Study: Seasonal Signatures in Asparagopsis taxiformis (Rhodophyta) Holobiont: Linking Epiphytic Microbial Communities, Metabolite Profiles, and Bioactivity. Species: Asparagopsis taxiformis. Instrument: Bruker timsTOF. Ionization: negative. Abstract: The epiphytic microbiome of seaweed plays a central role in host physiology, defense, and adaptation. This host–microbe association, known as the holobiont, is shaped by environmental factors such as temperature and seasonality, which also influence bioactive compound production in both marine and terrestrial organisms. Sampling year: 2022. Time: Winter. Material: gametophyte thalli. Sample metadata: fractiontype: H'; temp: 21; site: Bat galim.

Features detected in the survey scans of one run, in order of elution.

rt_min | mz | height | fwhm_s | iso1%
0.31 | 388.8362 | 1.5e3 | 10 | -
0.47 | 298.9415 | 4.6e3 | 11 | -
0.47 | 300.9395 | 4.4e3 | 12 | -
0.47 | 140.9193 | 3.7e3 | 12 | -
0.50 | 355.0009 | 4.0e3 | 11 | -
0.50 | 176.9010 | 3.6e3 | 7 | -
0.50 | 174.9031 | 3.6e3 | 7 | -
0.50 | 356.9993 | 3.3e3 | 11 | -
0.50 | 204.0000 | 3.1e3 | 11 | -
0.50 | 300.8032 | 2.9e3 | 9 | -
0.50 | 400.6538 | 2.7e3 | 7 | -
0.53 | 356.8445 | 4.7e3 | 9 | -
0.53 | 358.8433 | 4.6e3 | 7 | -
0.53 | 142.9173 | 4.5e3 | 12 | -
0.53 | 278.7167 | 4.2e3 | 9 | -
0.53 | 302.8333 | 3.9e3 | 11 | -
0.53 | 115.0766 | 3.7e3 | 12 | -
0.53 | 300.9220 | 3.6e3 | 9 | -
0.53 | 320.9098 | 3.1e3 | 9 | -
0.53 | 358.7390 | 3.0e3 | 9 | -
0.53 | 360.7363 | 2.7e3 | 10 | -
0.53 | 302.9346 | 2.6e3 | 14 | -
0.56 | 280.7146 | 4.6e3 | 9 | -
0.56 | 216.8013 | 4.5e3 | 7 | -
0.56 | 348.7370 | 3.7e3 | 10 | -
0.56 | 318.9126 | 3.2e3 | 9 | -
0.56 | 159.0325 | 2.3e3 | 19 | -
0.59 | 256.9961 | 4.1e3 | 9 | -
0.59 | 198.8403 | 4.1e3 | 11 | -
0.59 | 344.6731 | 3.9e3 | 15 | -
0.59 | 380.9181 | 3.6e3 | 7 | -
0.59 | 344.0395 | 3.2e3 | 8 | -
0.59 | 517.0049 | 3.0e3 | 9 | -
0.59 | 301.0273 | 2.9e3 | 7 | -
0.59 | 284.9916 | 2.9e3 | 7 | -
0.59 | 161.0126 | 2.4e3 | 8 | -
0.59 | 194.9425 | 2.4e3 | 17 | -
0.59 | 378.9851 | 2.3e3 | 7 | -
0.59 | 345.0364 | 2.3e3 | 7 | -
0.59 | 178.9855 | 1.5e3 | 8 | -
0.62 | 158.9978 | 4.0e3 | 13 | -
0.62 | 302.9893 | 3.1e3 | 9 | -
0.62 | 240.9648 | 2.8e3 | 8 | -
0.62 | 532.9822 | 2.3e3 | 9 | -
0.62 | 394.6568 | 1.8e3 | 7 | -
0.62 | 115.0252 | 1.5e3 | 6 | -
0.65 | 318.9665 | 3.4e3 | 10 | -
0.65 | 188.9719 | 2.8e3 | 10 | -
0.65 | 290.9721 | 1.9e3 | 7 | -
0.65 | 274.9942 | 1.8e3 | 8 | -
0.65 | 490.9717 | 1.4e3 | 7 | -
0.80 | 212.8963 | 4.1e3 | 18 | -
0.82 | 299.8755 | 1.9e3 | 37 | -
0.84 | 442.6427 | 1.7e3 | 14 | -
0.85 | 435.6529 | 3.1e3 | 23 | -
1.16 | 255.2334 | 1.6e3 | 63 | -
1.16 | 200.8735 | 1.5e3 | 11 | -
1.23 | 348.7372 | 1.3e3 | 9 | -
1.35 | 366.7922 | 1.2e3 | 13 | -
1.40 | 346.7391 | 1.3e3 | 18 | -
1.45 | 190.9189 | 1.7e3 | 28 | -
1.47 | 166.8977 | 1.4e3 | 7 | -
1.59 | 256.8911 | 2.5e3 | 73 | -
1.62 | 322.8627 | 1.3e3 | 19 | -
1.73 | 312.8228 | 1.4e3 | 6 | -
1.78 | 200.8733 | 1.5e3 | 30 | -
1.78 | 116.9507 | 1.2e3 | 14 | -
1.85 | 132.9819 | 1.4e3 | 9 | -
1.87 | 337.7405 | 3.8e3 | 125 | -
1.94 | 332.8172 | 1.5e3 | 36 | -
1.96 | 255.2333 | 1.4e3 | 7 | -
1.97 | 200.8734 | 1.3e3 | 7 | -
2.04 | 404.7252 | 3.5e3 | 104 | -
2.13 | 255.2330 | 1.3e3 | 8 | -
2.13 | 322.8622 | 1.3e3 | 11 | -
2.18 | 442.6429 | 1.3e3 | 39 | -
2.20 | 112.9857 | 1.3e3 | 8 | -
2.31 | 156.9433 | 1.5e3 | 39 | -
2.38 | 176.9363 | 1.7e3 | 101 | -
2.38 | 316.7928 | 1.2e3 | 11 | -
2.40 | 531.6300 | 4.6e3 | 102 | -
2.46 | 416.7396 | 1.4e3 | 12 | -
2.49 | 442.6426 | 1.4e3 | 16 | -
2.59 | 316.7924 | 1.2e3 | 6 | -
2.59 | 112.9858 | 1.2e3 | 13 | -
2.62 | 310.7754 | 1.4e3 | 7 | -
2.68 | 448.6408 | 3.4e3 | 145 | -
2.70 | 255.2333 | 1.6e3 | 8 | -
2.82 | 446.6408 | 4.5e3 | 151 | -
2.91 | 420.6766 | 1.4e3 | 8 | -
2.95 | 156.9433 | 1.3e3 | 10 | -
3.06 | 202.9876 | 1.2e3 | 8 | -
3.13 | 316.7922 | 1.9e3 | 69 | -
3.13 | 328.8798 | 1.4e3 | 7 | -
3.23 | 310.7754 | 1.1e3 | 15 | -
3.34 | 450.7766 | 1.7e3 | 39 | -
3.37 | 416.7832 | 1.7e3 | 55 | -
3.53 | 116.9506 | 1.3e3 | 11 | -
3.55 | 244.9321 | 4.1e3 | 57 | -
3.64 | 210.8877 | 1.2e3 | 10 | -
3.65 | 292.7738 | 1.5e3 | 29 | -
3.67 | 255.2332 | 1.5e3 | 19 | -
3.70 | 166.8978 | 3.5e3 | 125 | -
3.77 | 272.8621 | 1.4e3 | 12 | -
3.93 | 264.9260 | 1.6e3 | 67 | -
3.96 | 156.9434 | 2.6e3 | 92 | -
3.96 | 388.8349 | 1.6e3 | 33 | -
3.96 | 322.8633 | 1.3e3 | 32 | -
3.96 | 256.8909 | 1.1e3 | 9 | -
3.98 | 141.0172 | 4.0e3 | 89 | -
3.98 | 372.8235 | 1.4e3 | 9 | -
3.99 | 144.9756 | 1.1e3 | 12 | -
4.01 | 394.8517 | 4.1e3 | 71 | -
4.01 | 434.8440 | 2.1e3 | 77 | -
4.03 | 328.8799 | 4.3e3 | 72 | -
4.03 | 262.9079 | 2.0e3 | 65 | -
4.03 | 170.8451 | 1.4e3 | 7 | -
4.03 | 428.8271 | 1.3e3 | 12 | -
4.05 | 235.9055 | 1.9e3 | 34 | -
4.05 | 346.8468 | 1.4e3 | 29 | -
4.13 | 288.8876 | 3.8e3 | 46 | -
4.13 | 140.9784 | 1.8e3 | 16 | -
4.15 | 360.7367 | 3.2e3 | 39 | -
4.15 | 162.9603 | 1.6e3 | 136 | -
4.17 | 358.7389 | 3.2e3 | 43 | -
4.17 | 310.8780 | 1.4e3 | 22 | -
4.18 | 406.7256 | 1.4e3 | 6 | -
4.20 | 100.9859 | 1.9e3 | 186 | -
4.20 | 356.7408 | 1.3e3 | 20 | -
4.22 | 500.8156 | 1.6e3 | 48 | -
4.22 | 246.9301 | 1.3e3 | 13 | -
4.23 | 170.8452 | 1.2e3 | 16 | -
4.27 | 306.8980 | 1.9e3 | 66 | -
4.27 | 116.9508 | 1.7e3 | 70 | -
4.27 | 372.8230 | 1.5e3 | 10 | -
4.30 | 420.1878 | 2.9e3 | 6 | -
4.30 | 174.8412 | 1.4e3 | 29 | -
4.32 | 308.8844 | 1.7e3 | 27 | -
4.34 | 440.8611 | 1.4e3 | 12 | -
4.34 | 144.9652 | 1.3e3 | 7 | -
4.37 | 468.7254 | 2.6e3 | 16 | -
4.37 | 255.2334 | 1.8e3 | 28 | -
4.37 | 470.7237 | 1.6e3 | 5 | -
4.37 | 466.7272 | 1.3e3 | 9 | -
4.39 | 437.1933 | 2.0e3 | 19 | -
4.39 | 406.7252 | 1.3e3 | 7 | -
4.41 | 350.8710 | 1.3e3 | 32 | -
4.44 | 400.8685 | 2.9e3 | 82 | -
4.46 | 579.2420 | 4.0e3 | 20 | -
4.47 | 451.3293 | 1.6e3 | 17 | -
4.51 | 334.8969 | 4.1e3 | 147 | -
4.51 | 506.5910 | 3.0e3 | 13 | -
4.51 | 512.5853 | 2.8e3 | 15 | -
4.56 | 347.1252 | 1.4e3 | 10 | -
4.59 | 184.8232 | 2.1e3 | 144 | -
4.59 | 246.9290 | 1.4e3 | 23 | -
4.61 | 143.1080 | 1.6e3 | 11 | -
4.61 | 440.8606 | 1.4e3 | 4 | -
4.63 | 294.9045 | 4.1e3 | 157 | -
4.63 | 182.8252 | 4.0e3 | 142 | -
4.66 | 180.8272 | 2.2e3 | 151 | -
4.68 | 144.9650 | 1.4e3 | 13 | -
4.70 | 323.9708 | 2.6e3 | 11 | -
4.70 | 321.9726 | 2.6e3 | 12 | -
4.70 | 312.9149 | 2.3e3 | 145 | -
4.70 | 286.8217 | 2.0e3 | 12 | -
4.72 | 288.8198 | 1.9e3 | 9 | -
4.74 | 533.2249 | 1.4e3 | 6 | -
4.82 | 136.0406 | 2.1e3 | 17 | -
4.82 | 144.9649 | 1.6e3 | 64 | -
4.82 | 157.1235 | 1.5e3 | 6 | -
4.91 | 156.0668 | 1.9e3 | 5 | -
4.91 | 204.9137 | 1.8e3 | 154 | -
4.91 | 480.7258 | 1.4e3 | 11 | -
4.93 | 365.1976 | 2.4e3 | 41 | -
5.03 | 182.9890 | 1.5e3 | 31 | -
5.03 | 367.2133 | 1.4e3 | 8 | -
5.05 | 533.2246 | 2.8e3 | 8 | -
5.05 | 381.2294 | 1.7e3 | 6 | -
5.08 | 329.2338 | 3.5e3 | 21 | -
5.10 | 456.6383 | 2.4e3 | 11 | -
5.10 | 464.6309 | 2.3e3 | 8 | -
5.12 | 299.0451 | 1.8e3 | 24 | -
5.12 | 127.0034 | 1.7e3 | 8 | -
5.14 | 190.0513 | 2.6e3 | 8 | -
5.16 | 254.7498 | 3.5e3 | 11 | -
5.19 | 248.7561 | 4.2e3 | 11 | -
5.19 | 158.9490 | 4.0e3 | 8 | -
5.19 | 350.2060 | 1.9e3 | 19 | -
5.21 | 297.1714 | 1.7e3 | 6 | -
5.21 | 327.2182 | 1.6e3 | 6 | -
5.21 | 484.8566 | 1.3e3 | 7 | -
5.23 | 301.0525 | 1.4e3 | 14 | -
5.25 | 116.9507 | 1.0e3 | 12 | -
5.27 | 261.0600 | 2.5e3 | 34 | -
5.29 | 508.5724 | 2.2e3 | 8 | -
5.29 | 498.5831 | 2.1e3 | 9 | -
5.29 | 488.7153 | 1.6e3 | 4 | -
5.32 | 333.1462 | 2.1e3 | 10 | -
5.34 | 221.0674 | 3.2e3 | 31 | -
5.34 | 391.1513 | 1.9e3 | 4 | -
5.36 | 448.6446 | 2.8e3 | 7 | -
5.36 | 450.6423 | 2.5e3 | 7 | -
5.36 | 446.6471 | 1.8e3 | 4 | -
5.36 | 550.5660 | 1.5e3 | 7 | -
5.38 | 315.1356 | 2.7e3 | 11 | -
5.41 | 440.1822 | 3.9e3 | 8 | -
5.43 | 546.1136 | 2.2e3 | 6 | -
5.43 | 500.1253 | 1.7e3 | 6 | -
5.43 | 480.1744 | 1.4e3 | 6 | -
5.48 | 345.1465 | 4.5e3 | 10 | -
5.48 | 220.1471 | 3.0e3 | 5 | -
5.48 | 311.1868 | 2.6e3 | 8 | -
5.48 | 429.1291 | 1.5e3 | 10 | -
5.50 | 458.6736 | 4.0e3 | 5 | -
5.50 | 462.6696 | 4.0e3 | 6 | -
5.50 | 351.2181 | 3.4e3 | 22 | -
5.50 | 343.2500 | 3.2e3 | 12 | -
5.50 | 431.1285 | 1.8e3 | 9 | -
5.52 | 164.0721 | 4.3e3 | 9 | -
5.52 | 329.2338 | 2.8e3 | 7 | -
5.54 | 309.1714 | 2.9e3 | 12 | -
5.54 | 263.1657 | 2.8e3 | 8 | -
5.54 | 492.5948 | 2.7e3 | 6 | -
5.56 | 644.5074 | 4.6e3 | 8 | -
5.56 | 502.6829 | 2.4e3 | 5 | -
5.56 | 638.5132 | 2.3e3 | 4 | -
5.56 | 646.5056 | 2.1e3 | 5 | -
5.58 | 500.6847 | 3.3e3 | 7 | -
5.58 | 498.6867 | 2.5e3 | 7 | -
5.60 | 688.4981 | 2.9e3 | 8 | -
5.61 | 690.4952 | 2.6e3 | 6 | -
5.61 | 686.4990 | 1.3e3 | 5 | -
5.63 | 548.6714 | 1.6e3 | 10 | -
5.65 | 223.1011 | 2.8e3 | 10 | -
5.68 | 329.1515 | 1.5e3 | 4 | -
5.70 | 444.6402 | 3.4e3 | 7 | -
5.70 | 442.6426 | 2.4e3 | 4 | -
5.72 | 446.6383 | 2.8e3 | 4 | -
5.72 | 546.6735 | 1.8e3 | 10 | -
5.72 | 394.8511 | 1.2e3 | 25 | -
5.74 | 315.1359 | 3.5e3 | 7 | -
5.74 | 456.6587 | 2.2e3 | 5 | -
5.74 | 327.1362 | 2.0e3 | 5 | -
5.74 | 367.2497 | 1.4e3 | 9 | -
5.76 | 460.6549 | 4.4e3 | 8 | -
5.76 | 458.6570 | 4.4e3 | 8 | -
5.76 | 206.9503 | 4.3e3 | 166 | -
5.83 | 525.0183 | 2.5e3 | 5 | -
5.83 | 445.2454 | 1.4e3 | 4 | -
5.87 | 140.9784 | 1.9e3 | 136 | -
5.87 | 583.1427 | 1.5e3 | 6 | -
5.88 | 365.2339 | 2.2e3 | 33 | -
5.88 | 500.6853 | 2.0e3 | 6 | -
5.88 | 156.9434 | 1.3e3 | 30 | -
5.94 | 580.5935 | 4.1e3 | 7 | -
5.94 | 576.5981 | 2.5e3 | 6 | -
5.96 | 321.2079 | 4.6e3 | 7 | -
5.96 | 315.1971 | 3.4e3 | 9 | -
5.96 | 271.2072 | 2.6e3 | 4 | -
5.97 | 167.1079 | 2.0e3 | 4 | -
5.97 | 395.2470 | 1.6e3 | 4 | -
5.99 | 369.2654 | 2.0e3 | 15 | -
6.01 | 144.9651 | 1.7e3 | 80 | -
6.01 | 269.1220 | 1.5e3 | 6 | -
6.02 | 626.5809 | 2.8e3 | 12 | -
6.02 | 267.1967 | 2.6e3 | 6 | -
6.02 | 628.5808 | 2.1e3 | 7 | -
6.04 | 393.2323 | 3.7e3 | 7 | -
6.04 | 371.2807 | 1.7e3 | 10 | -
6.09 | 397.2605 | 2.4e3 | 8 | -
6.09 | 367.2492 | 1.4e3 | 7 | -
6.11 | 600.5471 | 3.1e3 | 5 | -
6.11 | 606.5407 | 2.7e3 | 4 | -
6.11 | 309.2077 | 1.5e3 | 9 | -
6.13 | 311.2236 | 2.8e3 | 17 | -
6.13 | 444.7075 | 1.7e3 | 4 | -
6.15 | 265.1817 | 3.1e3 | 12 | -
6.15 | 313.2389 | 1.6e3 | 8 | -
6.16 | 230.8116 | 2.6e3 | 138 | -
6.16 | 347.2237 | 2.5e3 | 17 | -
6.18 | 228.8136 | 2.7e3 | 100 | -
6.20 | 291.1972 | 2.8e3 | 10 | -
6.20 | 277.1818 | 2.0e3 | 5 | -
6.23 | 236.1056 | 1.2e3 | 6 | -
6.25 | 610.9963 | 4.5e3 | 5 | -
6.25 | 612.9936 | 3.1e3 | 8 | -
6.25 | 608.9983 | 2.3e3 | 5 | -
6.29 | 292.1927 | 4.5e3 | 7 | -
6.29 | 352.2140 | 3.3e3 | 5 | -
6.29 | 249.1506 | 1.4e3 | 4 | -
6.29 | 262.8216 | 1.2e3 | 7 | -
6.32 | 313.1818 | 2.2e3 | 4 | -
6.36 | 223.0287 | 1.9e3 | 4 | -
6.37 | 489.9552 | 2.6e3 | 4 | -
6.37 | 241.2179 | 1.6e3 | 19 | -
6.37 | 397.2599 | 1.2e3 | 5 | -
6.39 | 232.0442 | 4.1e3 | 6 | -
6.39 | 485.9590 | 2.7e3 | 4 | -
6.39 | 313.2388 | 1.8e3 | 11 | -
6.41 | 351.2177 | 1.4e3 | 4 | -
6.43 | 276.7998 | 2.8e3 | 117 | -
6.44 | 551.5600 | 3.3e3 | 4 | -
6.46 | 658.5226 | 4.0e3 | 5 | -
6.46 | 549.5617 | 3.4e3 | 5 | -
6.46 | 654.5269 | 3.4e3 | 5 | -
6.46 | 258.9805 | 2.8e3 | 6 | -
6.46 | 256.9825 | 2.5e3 | 6 | -
6.46 | 259.1920 | 1.8e3 | 33 | -
6.48 | 589.0325 | 3.5e3 | 15 | -
6.48 | 267.1970 | 3.0e3 | 9 | -
6.48 | 716.9462 | 1.6e3 | 7 | -
6.48 | 629.1837 | 1.4e3 | 8 | -
6.49 | 744.4860 | 2.8e3 | 5 | -
6.49 | 746.4840 | 2.7e3 | 4 | -
6.51 | 742.4877 | 2.0e3 | 5 | -
6.53 | 309.1543 | 1.1e3 | 10 | -
6.55 | 664.6153 | 2.3e3 | 4 | -
6.56 | 293.2127 | 4.5e3 | 14 | -
6.56 | 662.6169 | 2.6e3 | 5 | -
6.56 | 185.1548 | 2.5e3 | 5 | -
6.56 | 563.0188 | 2.3e3 | 8 | -
6.56 | 565.0163 | 1.4e3 | 7 | -
6.61 | 527.2537 | 3.4e3 | 6 | -
6.61 | 337.2385 | 2.1e3 | 20 | -
6.63 | 349.2389 | 2.6e3 | 7 | -
6.63 | 313.2389 | 2.0e3 | 9 | -
6.63 | 264.8198 | 1.4e3 | 19 | -
6.65 | 431.1715 | 4.5e3 | 6 | -
6.65 | 315.1968 | 4.4e3 | 8 | -
6.65 | 425.1591 | 3.7e3 | 6 | -
6.65 | 319.9956 | 3.4e3 | 6 | -
6.65 | 337.1462 | 2.7e3 | 12 | -
6.65 | 115.0403 | 2.6e3 | 6 | -
6.65 | 299.2022 | 2.5e3 | 12 | -
6.68 | 565.8689 | 4.4e3 | 5 | -
6.68 | 567.8664 | 4.2e3 | 6 | -
6.68 | 298.2392 | 2.3e3 | 5 | -
6.70 | 613.0109 | 2.9e3 | 6 | -
6.70 | 615.0059 | 2.7e3 | 5 | -
6.70 | 611.0147 | 1.7e3 | 5 | -
6.76 | 553.2691 | 3.0e3 | 7 | -
6.76 | 114.9261 | 2.2e3 | 5 | -
6.76 | 323.1685 | 1.7e3 | 17 | -
6.77 | 626.9903 | 4.6e3 | 7 | -
6.77 | 628.9883 | 4.0e3 | 5 | -
6.77 | 624.9945 | 3.2e3 | 5 | -
6.77 | 630.9843 | 1.7e3 | 5 | -
6.79 | 267.1969 | 4.4e3 | 6 | -
6.79 | 767.4073 | 3.3e3 | 5 | -
6.79 | 632.9573 | 2.4e3 | 5 | -
6.82 | 321.2076 | 4.1e3 | 6 | -
6.82 | 674.9085 | 2.6e3 | 5 | -
6.82 | 449.1583 | 1.7e3 | 9 | -
6.82 | 639.0338 | 1.5e3 | 7 | -
6.84 | 682.8982 | 2.4e3 | 5 | -
6.86 | 471.1414 | 1.7e3 | 7 | -
6.88 | 365.1753 | 3.2e3 | 10 | -
6.88 | 457.1261 | 3.2e3 | 7 | -
6.88 | 435.1437 | 2.6e3 | 9 | -
6.88 | 393.1720 | 2.0e3 | 6 | -
6.91 | 724.8918 | 4.4e3 | 6 | -
6.91 | 726.8898 | 3.9e3 | 6 | -
6.91 | 507.2584 | 2.4e3 | 7 | -
6.94 | 322.0014 | 2.8e3 | 7 | -
6.94 | 279.1639 | 2.2e3 | 16 | -
6.99 | 699.3276 | 4.2e3 | 7 | -
6.99 | 361.2389 | 3.8e3 | 12 | -
7.02 | 599.2492 | 3.4e3 | 8 | -
7.02 | 329.2704 | 2.9e3 | 11 | -
7.02 | 637.0206 | 1.1e3 | 7 | -
7.05 | 705.2945 | 4.7e3 | 6 | -
7.05 | 367.2497 | 3.8e3 | 6 | -
7.05 | 281.2129 | 3.3e3 | 8 | -
7.05 | 728.8817 | 2.1e3 | 12 | -
7.05 | 274.1817 | 1.5e3 | 6 | -
7.05 | 264.8195 | 1.4e3 | 20 | -
7.07 | 725.3434 | 2.8e3 | 5 | -
7.07 | 809.3645 | 2.4e3 | 10 | -
7.07 | 318.2161 | 1.6e3 | 17 | -
7.10 | 719.3103 | 3.6e3 | 5 | -
7.10 | 661.3813 | 2.5e3 | 9 | -
7.12 | 683.3327 | 3.3e3 | 8 | -
7.12 | 271.2283 | 2.7e3 | 6 | -
7.12 | 467.1068 | 2.7e3 | 10 | -
7.12 | 751.3584 | 1.8e3 | 9 | -
7.14 | 531.0926 | 3.1e3 | 5 | -
7.14 | 449.1598 | 2.7e3 | 8 | -
7.14 | 471.1415 | 2.2e3 | 6 | -
7.14 | 357.9684 | 2.1e3 | 5 | -
7.16 | 527.0973 | 4.1e3 | 5 | -
7.16 | 340.2857 | 3.7e3 | 5 | -
7.16 | 511.2921 | 3.2e3 | 11 | -
7.18 | 445.1252 | 4.3e3 | 14 | -
7.18 | 547.3128 | 3.4e3 | 13 | -
7.23 | 287.2233 | 4.0e3 | 56 | -
7.23 | 714.9305 | 1.7e3 | 7 | -
7.25 | 571.3127 | 2.8e3 | 12 | -
7.25 | 443.1422 | 1.4e3 | 12 | -
7.25 | 548.3164 | 1.3e3 | 8 | -
